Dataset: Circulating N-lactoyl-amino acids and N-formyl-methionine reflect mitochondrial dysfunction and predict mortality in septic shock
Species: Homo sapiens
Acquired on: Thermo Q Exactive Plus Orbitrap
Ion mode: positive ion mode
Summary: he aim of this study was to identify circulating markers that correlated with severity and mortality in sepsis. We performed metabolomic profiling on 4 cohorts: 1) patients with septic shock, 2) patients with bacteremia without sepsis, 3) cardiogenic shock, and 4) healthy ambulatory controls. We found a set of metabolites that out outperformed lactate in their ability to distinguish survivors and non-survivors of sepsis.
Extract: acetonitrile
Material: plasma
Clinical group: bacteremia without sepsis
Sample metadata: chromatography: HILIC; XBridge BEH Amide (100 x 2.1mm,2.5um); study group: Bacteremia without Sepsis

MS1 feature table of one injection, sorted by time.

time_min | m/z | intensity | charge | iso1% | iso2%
4.44 | 95.086 | 2.6e5 | - | - | -
4.44 | 129.066 | 2.4e5 | - | - | -
4.44 | 119.086 | 2.3e5 | - | - | -
4.44 | 234.024 | 1.9e5 | - | - | -
4.44 | 230.186 | 1.4e5 | - | - | -
4.44 | 109.101 | 1.2e5 | - | - | -
4.44 | 155.106 | 1.2e5 | - | - | -
4.44 | 274.165 | 1.1e5 | - | - | -
4.44 | 122.064 | 1.1e5 | - | - | -
4.44 | 171.113 | 1.1e5 | - | - | -
4.44 | 243.134 | 1.0e5 | - | - | -
4.44 | 111.092 | 1.0e5 | - | - | -
4.44 | 115.075 | 8.8e4 | - | - | -
4.44 | 237.019 | 8.4e4 | - | - | -
4.44 | 408.179 | 8.0e4 | - | - | -
4.44 | 348.238 | 7.9e4 | - | - | -
4.44 | 127.050 | 7.7e4 | - | - | -
4.44 | 218.093 | 7.4e4 | - | - | -
4.44 | 159.149 | 7.0e4 | - | - | -
4.44 | 188.128 | 6.5e4 | - | - | -
4.44 | 126.066 | 6.1e4 | - | - | -
4.44 | 440.029 | 6.0e4 | - | - | -
4.44 | 89.035 | 5.9e4 | - | - | -
4.44 | 153.090 | 5.5e4 | - | - | -
4.44 | 141.066 | 5.2e4 | - | - | -
4.44 | 344.912 | 5.0e4 | - | - | -
4.44 | 169.097 | 4.6e4 | - | - | -
4.44 | 200.092 | 3.7e4 | - | - | -
4.46 | 221.045 | 7.5e5 | 1 | 7 | -
4.46 | 152.068 | 5.3e5 | - | - | -
4.46 | 80.049 | 4.7e5 | - | - | -
4.46 | 174.050 | 3.9e5 | - | - | -
4.46 | 131.084 | 2.3e5 | - | - | -
4.46 | 158.081 | 1.8e5 | - | - | -
4.46 | 329.142 | 1.6e5 | - | - | -
4.46 | 156.065 | 1.3e5 | - | - | -
4.46 | 275.124 | 1.3e5 | - | - | -
4.46 | 155.082 | 1.3e5 | - | - | -
4.46 | 82.065 | 1.0e5 | - | - | -
4.46 | 297.106 | 9.7e4 | - | - | -
4.46 | 215.103 | 8.7e4 | - | - | -
4.46 | 99.067 | 8.6e4 | - | - | -
4.46 | 258.069 | 8.4e4 | - | - | -
4.46 | 168.042 | 8.2e4 | - | - | -
4.46 | 392.095 | 8.0e4 | - | - | -
4.46 | 216.058 | 7.5e4 | - | - | -
4.46 | 192.061 | 6.4e4 | - | - | -
4.46 | 408.069 | 6.2e4 | - | - | -
4.46 | 246.059 | 5.8e4 | - | - | -
4.46 | 103.050 | 5.7e4 | - | - | -
4.46 | 174.076 | 5.1e4 | - | - | -
4.46 | 173.129 | 5.0e4 | - | - | -
4.48 | 102.091 | 3.7e5 | - | - | -
4.48 | 86.060 | 2.1e5 | - | - | -
4.48 | 353.192 | 1.9e5 | - | - | -
4.48 | 172.097 | 1.6e5 | - | - | -
4.48 | 144.982 | 1.2e5 | - | - | -
4.48 | 324.080 | 9.5e4 | - | - | -
4.50 | 204.087 | 1.2e6 | 1 | 9 | -
4.50 | 192.123 | 8.8e5 | 1 | 8 | -
4.50 | 222.097 | 5.7e5 | - | - | -
4.50 | 162.076 | 4.4e5 | - | - | -
4.50 | 206.040 | 4.2e5 | - | - | -
4.50 | 186.076 | 4.2e5 | 1 | 9 | -
4.50 | 74.096 | 3.9e5 | - | - | -
4.50 | 144.102 | 3.7e5 | - | - | -
4.50 | 129.102 | 3.6e5 | - | - | -
4.50 | 277.116 | 1.8e5 | - | - | -
4.50 | 125.071 | 1.6e5 | - | - | -
4.50 | 415.114 | 1.3e5 | - | - | -
4.50 | 120.066 | 1.2e5 | - | - | -
4.50 | 255.134 | 1.1e5 | - | - | -
4.50 | 126.055 | 1.1e5 | - | - | -
4.50 | 186.112 | 1.1e5 | - | - | -
4.50 | 73.076 | 7.3e4 | - | - | -
4.50 | 151.084 | 6.9e4 | - | - | -
4.50 | 237.123 | 6.6e4 | - | - | -
4.50 | 115.050 | 5.7e4 | - | - | -
4.50 | 351.176 | 4.1e4 | - | - | -
4.52 | 128.071 | 3.7e5 | - | - | -
4.52 | 230.139 | 3.3e5 | - | - | -
4.52 | 184.058 | 2.6e5 | - | - | -
4.52 | 75.055 | 2.6e5 | - | - | -
4.52 | 230.084 | 2.1e5 | - | - | -
4.52 | 120.102 | 1.9e5 | - | - | -
4.52 | 465.169 | 1.4e5 | - | - | -
4.52 | 487.207 | 1.3e5 | - | - | -
4.52 | 560.131 | 9.4e4 | - | - | -
4.52 | 121.040 | 8.4e4 | - | - | -
4.52 | 158.110 | 8.4e4 | - | - | -
4.52 | 279.031 | 7.7e4 | - | - | -
4.52 | 191.081 | 7.1e4 | - | - | -
4.52 | 203.103 | 5.8e4 | - | - | -
4.52 | 190.045 | 5.8e4 | - | - | -
4.52 | 74.071 | 5.3e4 | - | - | -
4.52 | 321.079 | 4.8e4 | - | - | -
4.54 | 114.055 | 9.8e5 | 1 | 5 | -
4.54 | 154.047 | 5.3e5 | - | - | -
4.54 | 170.118 | 3.3e5 | - | - | -
4.54 | 468.202 | 2.3e5 | 1 | 29 | -
4.54 | 215.064 | 1.3e5 | - | - | -
4.54 | 184.037 | 9.8e4 | - | - | -
4.54 | 90.055 | 9.7e4 | - | - | -
4.54 | 76.039 | 8.5e4 | - | - | -
4.54 | 118.050 | 6.1e4 | - | - | -
4.54 | 204.044 | 5.5e4 | - | - | -
4.54 | 457.161 | 5.0e4 | - | - | -
4.56 | 194.022 | 1.2e6 | 1 | 6 | -
4.56 | 122.081 | 1.2e6 | - | - | -
4.56 | 102.055 | 8.6e5 | - | - | -
4.56 | 148.043 | 4.6e5 | - | - | -
4.56 | 200.128 | 3.9e5 | - | - | -
4.56 | 359.124 | 3.3e5 | 1 | 17 | -
4.56 | 151.058 | 3.2e5 | - | - | -
4.56 | 217.118 | 3.1e5 | - | - | -
4.56 | 243.139 | 2.8e5 | - | - | -
4.56 | 180.099 | 2.7e5 | - | - | -
4.56 | 87.026 | 2.6e5 | - | - | -
4.56 | 216.171 | 2.5e5 | - | - | -
4.56 | 166.975 | 2.5e5 | - | - | -
4.56 | 430.161 | 2.4e5 | - | - | -
4.56 | 157.061 | 2.2e5 | - | - | -
4.56 | 102.037 | 2.1e5 | - | - | -
4.56 | 239.100 | 2.0e5 | - | - | -
4.56 | 240.121 | 1.9e5 | - | - | -
4.56 | 251.075 | 1.7e5 | - | - | -
4.56 | 220.151 | 1.6e5 | - | - | -
4.56 | 247.079 | 1.6e5 | - | - | -
4.56 | 151.055 | 1.6e5 | - | - | -
4.56 | 333.047 | 1.5e5 | - | - | -
4.56 | 222.155 | 1.4e5 | - | - | -
4.56 | 159.065 | 1.3e5 | - | - | -
4.56 | 177.988 | 1.3e5 | - | - | -
4.56 | 501.199 | 1.2e5 | - | - | -
4.56 | 219.136 | 1.1e5 | - | - | -
4.56 | 334.186 | 1.1e5 | - | - | -
4.56 | 386.124 | 1.0e5 | - | - | -
4.56 | 375.098 | 1.0e5 | - | - | -
4.56 | 189.123 | 9.0e4 | - | - | -
4.56 | 289.071 | 8.8e4 | - | - | -
4.56 | 134.031 | 8.6e4 | - | - | -
4.56 | 224.095 | 7.7e4 | - | - | -
4.56 | 263.056 | 7.5e4 | - | - | -
4.56 | 340.206 | 7.3e4 | - | - | -
4.56 | 136.062 | 7.1e4 | - | - | -
4.56 | 72.044 | 6.9e4 | - | - | -
4.56 | 166.053 | 6.4e4 | - | - | -
4.56 | 261.077 | 5.1e4 | - | - | -
4.56 | 334.137 | 5.0e4 | - | - | -
4.56 | 187.126 | 4.0e4 | - | - | -
4.58 | 262.038 | 8.8e5 | 1 | 9 | -
4.58 | 141.066 | 7.3e5 | - | - | -
4.58 | 224.113 | 5.8e5 | - | - | -
4.58 | 306.002 | 5.8e5 | - | - | -
4.58 | 302.196 | 3.7e5 | - | - | -
4.58 | 165.013 | 3.3e5 | - | - | -
4.58 | 433.071 | 2.7e5 | - | - | -
4.58 | 228.117 | 2.4e5 | - | - | -
4.58 | 148.114 | 1.9e5 | - | - | -
4.58 | 508.138 | 1.8e5 | - | - | -
4.58 | 365.055 | 1.5e5 | - | - | -
4.58 | 209.996 | 1.0e5 | - | - | -
4.58 | 327.984 | 1.0e5 | - | - | -
4.58 | 195.113 | 9.9e4 | - | - | -
4.58 | 163.053 | 8.8e4 | - | - | -
4.58 | 276.025 | 7.9e4 | - | - | -
4.58 | 321.976 | 7.6e4 | - | - | -
4.58 | 234.015 | 6.5e4 | - | - | -
4.58 | 245.037 | 3.8e4 | - | - | -
4.60 | 284.020 | 1.6e5 | - | - | -
4.60 | 350.121 | 6.1e4 | - | - | -
4.62 | 118.094 | 5.5e5 | - | - | -
4.62 | 104.103 | 3.8e5 | - | - | -
4.62 | 305.254 | 3.0e5 | - | - | -
4.62 | 271.163 | 2.2e5 | - | - | -
4.62 | 301.212 | 1.2e5 | - | - | -
4.64 | 249.181 | 9.2e5 | - | - | -
4.64 | 275.196 | 8.2e5 | 1 | 17 | -
4.64 | 260.149 | 6.3e5 | - | - | -
4.64 | 71.073 | 1.1e5 | - | - | -
4.66 | 299.137 | 8.0e5 | - | - | -
4.66 | 182.058 | 7.3e5 | - | - | -
4.66 | 128.953 | 6.0e5 | - | - | -
4.66 | 117.389 | 4.4e5 | - | - | -
4.66 | 118.789 | 4.4e5 | - | - | -
4.66 | 262.178 | 4.0e5 | - | - | -
4.66 | 236.162 | 3.7e5 | - | - | -
4.66 | 143.163 | 2.8e5 | - | - | -
4.66 | 325.152 | 2.0e5 | - | - | -
4.66 | 258.144 | 1.4e5 | - | - | -
4.66 | 328.139 | 9.6e4 | - | - | -
4.68 | 104.103 | 3.8e5 | - | - | -
4.68 | 85.084 | 1.7e5 | - | - | -
4.68 | 82.065 | 1.2e5 | - | - | -
4.70 | 118.071 | 7.4e5 | - | - | -
4.70 | 144.091 | 3.6e5 | - | - | -
4.70 | 144.123 | 2.8e5 | - | - | -
4.70 | 200.041 | 1.1e5 | - | - | -
4.70 | 119.081 | 9.1e4 | - | - | -
4.72 | 156.077 | 1.1e6 | - | - | -
4.72 | 152.068 | 3.5e5 | - | - | -
4.72 | 490.990 | 1.9e5 | - | - | -
4.72 | 196.985 | 8.2e4 | - | - | -
4.72 | 249.992 | 8.0e4 | - | - | -
4.72 | 190.155 | 6.4e4 | - | - | -
4.74 | 177.134 | 9.6e5 | - | - | -
4.74 | 203.150 | 3.1e5 | - | - | -
4.74 | 98.096 | 3.0e5 | - | - | -
4.74 | 178.086 | 2.8e5 | - | - | -
4.74 | 643.379 | 2.7e5 | - | - | -
4.74 | 85.040 | 1.9e5 | - | - | -
4.74 | 126.066 | 1.6e5 | - | - | -
4.74 | 170.117 | 1.1e5 | - | - | -
4.74 | 821.091 | 8.9e4 | - | - | -
4.76 | 433.031 | 1.0e6 | 1 | 12 | -
4.76 | 427.023 | 9.2e5 | - | - | -
4.76 | 799.110 | 7.6e5 | 1 | 30 | -
4.76 | 105.104 | 6.7e5 | - | - | -
4.76 | 243.984 | 3.3e5 | - | - | -
4.76 | 616.070 | 2.4e5 | - | - | -
4.76 | 638.052 | 2.3e5 | - | - | -
4.76 | 148.114 | 2.0e5 | - | - | -
4.76 | 258.108 | 1.8e5 | - | - | -
4.76 | 648.335 | 1.6e5 | - | - | -
4.76 | 185.005 | 1.2e5 | - | - | -
4.76 | 251.196 | 1.0e5 | - | - | -
4.76 | 389.067 | 9.4e4 | - | - | -
4.76 | 429.021 | 7.9e4 | - | - | -
4.76 | 214.089 | 6.7e4 | - | - | -
4.76 | 103.050 | 6.6e4 | - | - | -
4.78 | 179.005 | 1.1e6 | - | - | -
4.78 | 228.010 | 1.0e6 | 1 | 8 | -
4.78 | 91.054 | 9.2e5 | - | - | -
4.78 | 204.063 | 8.1e5 | - | - | -
4.78 | 244.079 | 6.9e5 | - | - | -
4.78 | 307.026 | 5.7e5 | - | - | -
4.78 | 134.118 | 5.4e5 | - | - | -
4.78 | 95.049 | 4.6e5 | - | - | -
4.78 | 226.045 | 3.9e5 | - | - | -
4.78 | 118.065 | 2.8e5 | - | - | -
4.78 | 349.073 | 2.7e5 | - | - | -
4.78 | 449.005 | 2.3e5 | - | - | -
4.78 | 206.028 | 2.0e5 | - | - | -
4.78 | 172.083 | 1.9e5 | - | - | -
4.78 | 348.068 | 1.8e5 | - | - | -
4.78 | 306.030 | 1.7e5 | - | - | -
4.78 | 121.065 | 1.6e5 | - | - | -
4.78 | 110.071 | 1.6e5 | - | - | -
4.78 | 107.049 | 1.5e5 | - | - | -
4.78 | 103.054 | 1.1e5 | - | - | -
4.78 | 220.037 | 1.0e5 | - | - | -
4.78 | 385.003 | 8.1e4 | - | - | -
4.78 | 494.079 | 7.1e4 | - | - | -
4.78 | 87.046 | 5.7e4 | - | - | -
4.78 | 260.160 | 4.5e4 | - | - | -
4.80 | 286.128 | 5.0e5 | 1 | 12 | -
4.80 | 183.078 | 1.8e5 | - | - | -
4.80 | 495.075 | 1.4e5 | - | - | -
4.80 | 168.063 | 1.1e5 | - | - | -
4.80 | 201.160 | 9.7e4 | - | - | -
4.80 | 241.154 | 8.5e4 | - | - | -
4.80 | 334.186 | 8.5e4 | - | - | -
4.80 | 392.287 | 6.1e4 | - | - | -
4.80 | 237.087 | 5.3e4 | - | - | -
4.80 | 356.141 | 4.1e4 | - | - | -
4.82 | 255.134 | 4.7e5 | - | - | -
4.82 | 246.095 | 3.6e5 | - | - | -
4.82 | 408.073 | 3.4e5 | - | - | -
4.82 | 241.079 | 3.0e5 | - | - | -
4.82 | 90.091 | 1.7e5 | - | - | -
4.82 | 385.070 | 1.4e5 | - | - | -
4.82 | 101.071 | 1.2e5 | - | - | -
4.82 | 428.026 | 7.6e4 | - | - | -
4.82 | 189.019 | 7.2e4 | - | - | -
4.82 | 92.037 | 7.1e4 | - | - | -
4.82 | 157.975 | 6.8e4 | - | - | -
4.82 | 115.050 | 6.5e4 | - | - | -
4.82 | 89.071 | 6.2e4 | - | - | -
4.82 | 73.076 | 6.2e4 | - | - | -
4.82 | 123.055 | 5.7e4 | - | - | -
4.84 | 196.108 | 1.1e6 | - | - | -
4.84 | 407.076 | 3.9e5 | - | - | -
4.84 | 139.052 | 3.9e5 | - | - | -
4.84 | 390.105 | 3.7e5 | - | - | -
4.84 | 246.108 | 3.3e5 | - | - | -
4.84 | 245.948 | 2.6e5 | - | - | -
4.84 | 201.984 | 2.4e5 | - | - | -
4.84 | 221.076 | 2.1e5 | - | - | -
4.84 | 169.058 | 2.1e5 | - | - | -
4.84 | 267.110 | 1.6e5 | - | - | -
4.84 | 159.113 | 1.3e5 | - | - | -
4.84 | 224.113 | 1.2e5 | - | - | -
4.84 | 406.079 | 1.1e5 | - | - | -
4.84 | 181.046 | 9.5e4 | - | - | -
4.84 | 173.137 | 7.9e4 | - | - | -
4.84 | 413.083 | 7.8e4 | - | - | -
4.84 | 128.107 | 7.8e4 | - | - | -
4.84 | 211.144 | 7.4e4 | - | - | -
4.84 | 228.232 | 5.6e4 | - | - | -
4.84 | 279.159 | 5.0e4 | - | - | -
4.86 | 196.023 | 1.2e6 | - | - | -
4.86 | 122.081 | 1.1e6 | 1 | 5 | -
4.86 | 136.043 | 8.3e5 | - | - | -
4.86 | 350.084 | 4.8e5 | - | - | -
4.86 | 170.079 | 4.5e5 | - | - | -
4.86 | 110.060 | 4.1e5 | - | - | -
4.86 | 445.181 | 3.0e5 | - | - | -
4.86 | 162.050 | 2.9e5 | - | - | -
4.86 | 337.109 | 2.8e5 | - | - | -
4.86 | 366.058 | 2.5e5 | - | - | -
4.86 | 152.071 | 2.1e5 | - | - | -
4.86 | 345.129 | 1.7e5 | - | - | -
4.86 | 116.082 | 1.5e5 | - | - | -
4.86 | 175.071 | 1.2e5 | - | - | -
4.86 | 307.096 | 1.1e5 | - | - | -
4.86 | 360.112 | 1.1e5 | - | - | -
4.86 | 327.046 | 1.1e5 | - | - | -
4.86 | 206.150 | 1.0e5 | - | - | -
4.86 | 187.107 | 1.0e5 | - | - | -
4.86 | 198.021 | 8.0e4 | - | - | -
4.86 | 245.074 | 7.8e4 | - | - | -
4.86 | 314.147 | 6.5e4 | - | - | -
4.86 | 222.097 | 5.6e4 | - | - | -
4.88 | 74.024 | 1.2e6 | - | - | -
4.88 | 188.103 | 7.0e5 | - | - | -
4.88 | 420.015 | 6.0e5 | - | - | -
4.88 | 295.000 | 2.4e5 | - | - | -
4.88 | 98.035 | 2.1e5 | - | - | -
4.88 | 115.061 | 2.0e5 | - | - | -
4.88 | 155.082 | 1.9e5 | - | - | -
4.88 | 305.157 | 1.9e5 | - | - | -
4.88 | 147.076 | 1.7e5 | - | - | -
4.88 | 493.514 | 8.7e4 | - | - | -
4.88 | 260.053 | 7.9e4 | - | - | -
4.88 | 194.102 | 7.8e4 | - | - | -
4.88 | 714.006 | 7.3e4 | - | - | -
4.88 | 96.081 | 7.3e4 | - | - | -
4.88 | 283.082 | 7.2e4 | - | - | -
4.88 | 245.082 | 7.0e4 | - | - | -
4.90 | 773.077 | 8.6e5 | - | - | -
4.90 | 172.133 | 6.2e5 | - | - | -
4.90 | 108.011 | 5.0e5 | - | - | -
4.90 | 493.130 | 4.9e5 | - | - | -
4.90 | 273.018 | 3.9e5 | - | - | -
4.90 | 545.030 | 3.8e5 | 1 | 18 | -
4.90 | 315.127 | 2.6e5 | - | - | -
4.90 | 670.044 | 2.5e5 | - | - | -
4.90 | 525.043 | 2.1e5 | - | - | -
4.90 | 137.027 | 2.1e5 | - | - | -
4.90 | 228.098 | 1.6e5 | - | - | -
4.90 | 140.071 | 1.5e5 | - | - | -
4.90 | 534.038 | 1.4e5 | - | - | -
4.90 | 176.092 | 9.5e4 | - | - | -
4.90 | 337.142 | 8.6e4 | - | - | -
4.90 | 533.111 | 8.3e4 | - | - | -
4.90 | 166.087 | 7.5e4 | - | - | -
4.90 | 234.027 | 7.4e4 | - | - | -
4.90 | 295.152 | 5.6e4 | - | - | -
4.92 | 398.033 | 1.1e6 | 1 | 9 | -
4.92 | 251.036 | 9.4e5 | - | - | -
4.92 | 262.165 | 7.3e5 | - | - | -
4.92 | 80.049 | 4.9e5 | - | - | -
4.92 | 158.081 | 4.1e5 | - | - | -
4.92 | 174.112 | 3.7e5 | - | - | -
4.92 | 167.048 | 3.7e5 | - | - | -
4.92 | 130.050 | 3.5e5 | - | - | -
4.92 | 795.059 | 3.3e5 | - | - | -
4.92 | 104.082 | 3.2e5 | - | - | -
4.92 | 127.021 | 2.9e5 | - | - | -
4.92 | 129.066 | 2.5e5 | - | - | -
4.92 | 143.049 | 2.5e5 | - | - | -
4.92 | 198.073 | 2.1e5 | - | - | -
4.92 | 817.041 | 1.9e5 | - | - | -
4.92 | 120.102 | 1.8e5 | - | - | -
4.92 | 501.066 | 1.8e5 | - | - | -
4.92 | 159.009 | 1.7e5 | - | - | -
4.92 | 85.028 | 1.5e5 | - | - | -
4.92 | 99.067 | 1.5e5 | - | - | -
4.92 | 127.019 | 1.4e5 | - | - | -
4.92 | 134.081 | 1.2e5 | - | - | -
4.92 | 149.007 | 7.6e4 | - | - | -
4.92 | 146.092 | 5.2e4 | - | - | -
4.92 | 132.066 | 5.0e4 | - | - | -
4.94 | 316.137 | 4.4e5 | - | - | -
4.94 | 381.105 | 3.9e5 | - | - | -
4.94 | 322.157 | 3.6e5 | - | - | -
4.94 | 294.154 | 3.3e5 | - | - | -
4.94 | 199.001 | 3.0e5 | - | - | -
4.94 | 114.055 | 2.5e5 | - | - | -
4.94 | 300.175 | 2.4e5 | - | - | -
4.94 | 397.080 | 2.4e5 | - | - | -
4.94 | 163.978 | 2.0e5 | - | - | -
4.94 | 567.012 | 2.0e5 | - | - | -
4.94 | 125.071 | 1.8e5 | - | - | -
4.94 | 145.134 | 1.7e5 | - | - | -
4.94 | 839.023 | 9.1e4 | - | - | -
4.94 | 328.067 | 8.8e4 | - | - | -
4.94 | 170.042 | 8.5e4 | - | - | -
4.94 | 422.010 | 8.0e4 | - | - | -
4.94 | 224.095 | 7.6e4 | - | - | -
